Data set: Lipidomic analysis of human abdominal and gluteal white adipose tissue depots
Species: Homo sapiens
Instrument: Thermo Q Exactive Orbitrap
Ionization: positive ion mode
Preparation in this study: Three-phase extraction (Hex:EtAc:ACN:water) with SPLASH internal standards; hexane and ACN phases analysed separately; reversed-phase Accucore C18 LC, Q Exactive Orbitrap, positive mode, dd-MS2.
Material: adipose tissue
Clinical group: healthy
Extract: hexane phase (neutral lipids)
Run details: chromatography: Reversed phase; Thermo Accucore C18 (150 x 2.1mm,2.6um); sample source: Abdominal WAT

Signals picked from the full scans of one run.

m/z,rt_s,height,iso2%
824.8072,1420,7.9e5,-
1076.9800,1420,2.6e5,-
460.3644,1420,1.8e5,-
281.1753,1420,1.5e5,-
893.7963,1423,1.7e6,-
977.8516,1423,7.5e5,-
966.8876,1423,6.2e5,94
921.8251,1423,4.6e5,-
837.7747,1423,2.7e5,-
420.8857,1423,2.3e5,-
352.8981,1423,2.1e5,-
251.0004,1423,1.7e5,-
275.2585,1423,1.5e5,-
312.3264,1423,9.9e4,-
851.8276,1426,1.3e6,-
1129.0130,1426,1.0e6,-
1155.0291,1426,7.9e5,-
1104.0011,1426,4.1e5,-
474.3072,1426,3.9e5,-
1181.0438,1426,3.8e5,-
309.2278,1426,2.4e5,-
328.3579,1426,1.7e5,-
298.2462,1426,1.6e5,-
906.9972,1428,1.3e6,-
969.7650,1428,9.6e5,51
996.7810,1428,8.3e5,-
915.8189,1428,5.1e5,-
350.3272,1428,2.3e5,-
600.4690,1428,2.2e5,-
1047.7815,1431,1.0e6,30
578.5236,1431,5.7e5,-
341.3057,1431,3.5e5,-
640.4641,1431,3.4e5,-
793.7114,1431,2.3e5,-
530.4067,1431,2.1e5,-
670.5633,1431,1.9e5,-
685.4944,1431,1.8e5,-
268.2124,1431,1.7e5,-
906.7038,1434,1.4e6,-
978.9077,1434,7.9e5,-
908.0259,1434,5.1e5,-
401.2178,1434,1.9e5,-
597.4413,1434,1.3e5,-
1115.7706,1436,8.5e5,-
584.5263,1436,3.3e5,-
611.5452,1436,2.2e5,-
572.4896,1436,2.1e5,-
296.2306,1436,1.4e5,-
867.7799,1439,1.3e6,-
940.8715,1439,8.6e5,-
1037.7538,1439,3.6e5,-
838.7847,1439,3.5e5,-
1183.7563,1439,2.9e5,-
1105.7375,1439,2.5e5,-
810.7549,1439,2.5e5,-
647.3841,1439,1.9e5,-
824.8090,1442,8.8e5,-
873.8277,1442,6.4e5,-
523.4735,1442,2.2e5,-
819.7288,1442,1.7e5,-
536.1668,1442,1.5e5,-
619.6040,1442,1.5e5,-
370.2957,1442,1.4e5,-
592.5756,1444,6.6e5,-
517.4307,1444,4.0e5,-
967.8073,1444,3.1e5,-
636.5575,1444,2.2e5,-
970.8803,1444,2.0e5,-
1143.0268,1444,2.0e5,-
330.2643,1444,1.9e5,-
1019.8254,1444,1.8e5,-
1021.7641,1447,7.9e5,-
1037.9321,1447,2.6e5,-
1008.8971,1447,2.5e5,-
527.4359,1447,1.8e5,-
1133.9677,1447,1.7e5,-
281.1750,1447,1.3e5,-
881.9098,1450,7.4e5,-
943.7476,1450,5.8e5,-
881.7222,1450,4.5e5,-
1089.7523,1450,4.4e5,-
952.8908,1450,4.1e5,-
923.8046,1450,3.9e5,-
881.6725,1450,2.6e5,-
1157.7393,1450,2.1e5,-
977.8519,1452,7.6e5,-
551.5047,1452,5.7e5,-
1040.9976,1452,5.4e5,-
1038.9404,1452,4.1e5,-
1059.8542,1452,3.6e5,-
489.3993,1452,2.2e5,-
474.3800,1452,2.1e5,-
393.2908,1452,1.8e5,-
531.4095,1452,1.6e5,-
591.5722,1455,1.3e6,-
1017.8826,1455,8.5e5,26
880.9060,1455,7.4e5,-
841.7630,1455,5.4e5,-
1067.0121,1455,4.8e5,-
1183.0604,1455,4.8e5,-
593.5505,1455,2.9e5,-
545.4620,1455,1.9e5,-
365.1060,1455,1.4e5,-
811.7592,1455,1.2e5,-
565.5556,1458,1.4e6,-
847.8125,1458,9.1e5,-
920.9614,1458,3.7e5,-
265.1805,1458,1.8e5,-
626.2354,1458,1.6e5,-
488.3595,1458,1.3e5,-
901.8083,1460,1.4e6,-
941.7952,1460,1.0e6,31
968.9020,1460,8.6e5,-
612.5577,1460,8.5e5,-
1014.9808,1460,4.4e5,-
862.7878,1460,3.8e5,-
993.8097,1460,3.0e5,-
556.4430,1460,2.8e5,-
277.1289,1460,2.5e5,-
930.8884,1460,2.5e5,-
948.8445,1460,1.6e5,-
269.2479,1460,1.4e5,-
897.7880,1463,1.5e6,-
1184.0638,1463,4.4e5,-
884.7770,1463,3.7e5,-
681.4856,1463,1.8e5,-
1188.0157,1463,1.7e5,-
793.7116,1463,1.6e5,-
411.1724,1463,1.5e5,-
592.5411,1463,1.4e5,-
878.8554,1466,8.1e5,-
877.8419,1466,3.4e5,-
818.7249,1466,2.6e5,-
892.7962,1466,2.5e5,-
834.7573,1466,1.8e5,-
337.2741,1466,1.2e5,-
1157.0426,1468,1.2e6,-
960.8147,1468,8.7e5,-
1162.0005,1468,4.8e5,-
1135.9804,1468,3.0e5,-
1032.9544,1468,2.9e5,-
300.2903,1468,2.8e5,-
1101.8288,1468,2.6e5,-
283.1754,1468,1.3e5,-
385.1790,1468,1.2e5,-
1033.8390,1471,1.0e6,27
990.9284,1471,8.4e5,-
904.8717,1471,5.6e5,-
661.6136,1471,5.3e5,-
1105.0104,1471,4.7e5,-
859.7570,1471,3.3e5,-
1023.8110,1471,3.3e5,-
768.7085,1471,2.8e5,-
1050.8272,1471,2.7e5,-
380.3379,1471,2.4e5,-
640.5877,1471,1.8e5,-
1169.8151,1471,1.7e5,-
1109.9653,1471,1.5e5,-
864.7655,1471,1.5e5,-
821.7969,1474,5.0e5,-
403.2336,1474,2.9e5,-
601.5218,1474,2.1e5,-
949.8567,1476,1.2e6,-
1007.8399,1476,1.0e6,31
921.8267,1476,7.8e5,-
915.7794,1476,3.6e5,-
1026.9408,1476,3.5e5,46
759.2243,1476,1.9e5,-
429.3734,1476,1.9e5,-
867.8227,1476,1.6e5,-
975.8711,1479,4.7e5,-
865.8064,1479,2.3e5,-
1131.0258,1481,7.9e5,-
852.8412,1481,4.5e5,-
883.8095,1481,1.7e5,-
934.9607,1484,1.0e6,-
1007.8252,1487,1.4e6,-
605.5521,1487,6.6e5,-
794.7248,1487,6.5e5,-
633.5826,1487,6.3e5,-
997.7991,1487,4.2e5,-
1006.9394,1487,3.8e5,-
635.5979,1487,3.7e5,-
1075.8083,1487,3.6e5,-
1024.8173,1487,3.1e5,-
866.8152,1487,2.6e5,-
1143.7921,1487,2.2e5,-
500.3955,1487,1.5e5,-
702.5379,1487,1.3e5,-
890.7814,1489,2.9e5,-
838.7860,1489,2.4e5,-
769.7113,1489,1.7e5,-
288.2539,1489,1.4e5,-
760.8233,1492,1.9e5,-
483.4098,1492,1.6e5,-
893.8003,1492,1.6e5,-
308.2802,1492,1.4e5,-
370.2958,1492,1.4e5,-
904.7572,1492,1.2e5,-
895.8109,1495,1.2e6,-
883.7716,1495,6.9e5,-
365.1064,1495,1.5e5,-
424.2032,1495,1.1e5,-
995.8409,1497,6.9e5,-
1185.0754,1497,2.6e5,-
1045.9169,1497,2.6e5,-
619.6033,1497,2.3e5,-
878.7382,1497,1.2e5,-
1005.8840,1500,9.6e5,-
1040.9599,1500,9.6e5,44
1069.0278,1500,7.6e5,30
1035.8730,1500,4.9e5,35
1091.0108,1500,3.1e5,-
910.7938,1500,2.9e5,-
958.9212,1500,1.9e5,-
952.8372,1500,1.6e5,-
283.2638,1503,2.6e5,-
930.8876,1505,1.3e5,-
488.3585,1505,1.1e5,-
970.9172,1508,1.2e6,-
607.5672,1508,9.1e5,-
975.8730,1508,3.5e5,-
892.8351,1508,1.7e5,-
439.1513,1508,1.4e5,-
273.2624,1508,1.3e5,-
257.0998,1508,1.2e5,-
1043.0125,1511,1.0e6,30
1159.0588,1511,7.2e5,37
864.8397,1511,5.8e5,-
1064.9942,1511,3.9e5,-
1164.0135,1511,3.0e5,-
969.8260,1514,5.8e5,-
357.1477,1514,4.4e5,-
869.7949,1514,3.9e5,-
925.8904,1514,1.7e5,-
493.1225,1514,1.2e5,-
383.2049,1516,1.4e6,-
702.8652,1516,3.0e5,-
343.1320,1516,2.0e5,-
312.3268,1516,1.7e5,-
431.9183,1516,1.3e5,-
719.8561,1516,1.3e5,-
769.7123,1516,1.3e5,-
314.2778,1516,1.2e5,-
585.5292,1516,1.2e5,-
285.2430,1519,1.8e5,-
920.8624,1522,9.2e5,-
989.0348,1522,4.8e5,-
1061.8690,1522,4.8e5,-
988.8201,1522,4.1e5,-
989.0117,1522,3.4e5,-
925.8168,1522,2.5e5,-
1137.9959,1522,2.4e5,-
425.1354,1522,1.8e5,-
1017.9547,1524,1.1e6,-
1133.0438,1524,4.7e5,-
604.5386,1524,1.3e5,-
1028.9586,1527,6.7e5,-
932.9032,1527,3.6e5,-
371.1633,1527,3.4e5,-
998.9464,1527,2.4e5,-
1033.9137,1527,1.8e5,-
326.2330,1527,1.2e5,-
390.3220,1527,1.1e5,-
977.8876,1530,1.2e6,-
949.8575,1530,5.0e5,-
829.7274,1530,3.7e5,-
943.8121,1530,1.3e5,-
709.8266,1530,1.2e5,-
452.2347,1530,1.1e5,-
866.8554,1533,1.6e6,20
871.8100,1533,9.5e5,20
927.8364,1533,9.5e5,26
526.4326,1533,4.7e5,-
770.8519,1533,1.8e5,-
891.7854,1533,1.8e5,-
298.3475,1533,1.4e5,-
887.7889,1533,1.4e5,-
670.5633,1533,1.1e5,-
962.9951,1535,2.2e5,-
531.4090,1535,1.2e5,-
828.8116,1535,1.1e5,-
767.6974,1535,1.1e5,-
906.8882,1538,3.5e5,-
1036.8588,1538,2.6e5,-
605.5524,1538,1.1e5,-
513.4202,1538,1.1e5,-
681.4851,1541,1.4e5,-
404.3017,1541,1.2e5,-
923.8427,1546,4.9e5,-
1068.9908,1546,2.1e5,-
424.2037,1546,1.2e5,-
469.3942,1546,1.1e5,-
951.8739,1549,1.7e6,23
1042.9760,1549,1.6e6,29
1047.9316,1549,5.2e5,32
1023.8738,1549,3.5e5,-
651.8680,1549,1.5e5,-
918.8123,1549,1.5e5,-
904.7579,1549,1.3e5,-
865.7705,1549,1.1e5,-
436.3431,1552,5.3e5,-
647.6359,1552,1.5e5,-
778.6577,1552,1.1e5,-
799.6811,1552,1.1e5,-
905.7616,1554,4.1e5,-
830.7308,1554,2.2e5,-
358.2016,1554,1.2e5,-
432.3332,1554,1.2e5,-
439.8730,1554,1.1e5,-
388.2554,1554,9.6e4,-
838.8398,1554,8.3e4,-
897.7312,1557,2.0e5,-
1187.0943,1557,1.4e5,-
764.6418,1557,1.0e5,-
957.8277,1560,4.3e5,27
793.7132,1560,1.2e5,-
925.8579,1563,1.5e6,21
997.8586,1563,3.2e5,-
1071.0464,1563,2.1e5,-
1149.0919,1563,1.2e5,-
493.1233,1565,1.2e5,-
1123.0758,1568,1.8e5,-
1037.8901,1571,6.4e5,32
948.8938,1571,1.8e5,-
1045.9884,1571,1.6e5,-
279.1807,1571,1.0e5,-
960.9365,1574,1.7e5,-
537.3966,1574,9.3e4,-
1000.9665,1576,2.0e5,-
325.2930,1576,1.7e5,-
726.6255,1576,9.0e4,-
490.3758,1576,8.8e4,-
950.9132,1579,9.0e5,22
899.8423,1579,4.2e5,-
977.8899,1579,1.4e5,-
258.1366,1579,9.7e4,-
894.8877,1582,5.2e5,-
955.8687,1582,3.5e5,-
284.9941,1582,1.1e5,-
750.6264,1582,9.5e4,-
385.1789,1585,1.5e5,-
390.3225,1585,1.1e5,-
684.8050,1585,1.1e5,-
255.1960,1585,9.2e4,-
1011.8738,1587,8.7e5,33
934.9194,1587,2.1e5,-
280.2359,1587,1.1e5,-
442.3710,1587,1.0e5,-
269.2481,1590,1.5e5,-
1030.9758,1593,1.0e6,33
1035.9314,1593,4.2e5,-
680.4820,1593,3.4e5,-
951.8730,1593,2.1e5,-
947.9226,1593,1.7e5,-
1056.9916,1593,1.7e5,-
974.9503,1595,9.0e5,23
979.9049,1595,5.9e5,-
898.7358,1595,1.0e5,-
767.6973,1595,1.0e5,-
1178.1259,1601,1.2e5,-
301.9010,1601,1.1e5,-
655.3369,1601,1.1e5,-
479.2629,1601,1.0e5,-
464.3754,1601,9.9e4,-
531.4095,1601,9.5e4,-
537.3966,1601,8.8e4,-
614.5697,1601,8.2e4,-
340.2937,1601,8.0e4,-
969.8848,1604,1.1e6,24
549.4146,1604,1.6e5,-
985.8593,1604,1.4e5,-
772.2754,1604,1.4e5,-
1009.9156,1606,7.7e5,31
855.8321,1606,4.5e5,-
894.8628,1606,1.4e5,-
802.6981,1606,9.3e4,-
948.9342,1609,1.2e6,23
953.8889,1609,7.4e5,-
1151.1074,1609,2.7e5,-
685.2051,1609,2.3e5,-
868.8517,1609,1.9e5,-
1173.0888,1609,1.6e5,-
882.8407,1609,1.0e5,-
1049.9471,1612,1.0e6,31
663.4552,1612,8.0e5,-
1071.0072,1612,4.4e5,38
610.1857,1612,3.7e5,-
1075.9627,1612,1.6e5,-
537.5371,1612,1.5e5,-
459.3034,1612,1.1e5,-
356.2893,1612,8.3e4,-
419.3165,1615,8.0e5,-
1125.0922,1615,2.8e5,-
699.2574,1615,2.5e5,-
647.4604,1615,2.2e5,-
686.2031,1615,1.7e5,-
801.6963,1615,1.7e5,-
252.1893,1615,1.5e5,-
1147.0730,1615,1.5e5,-
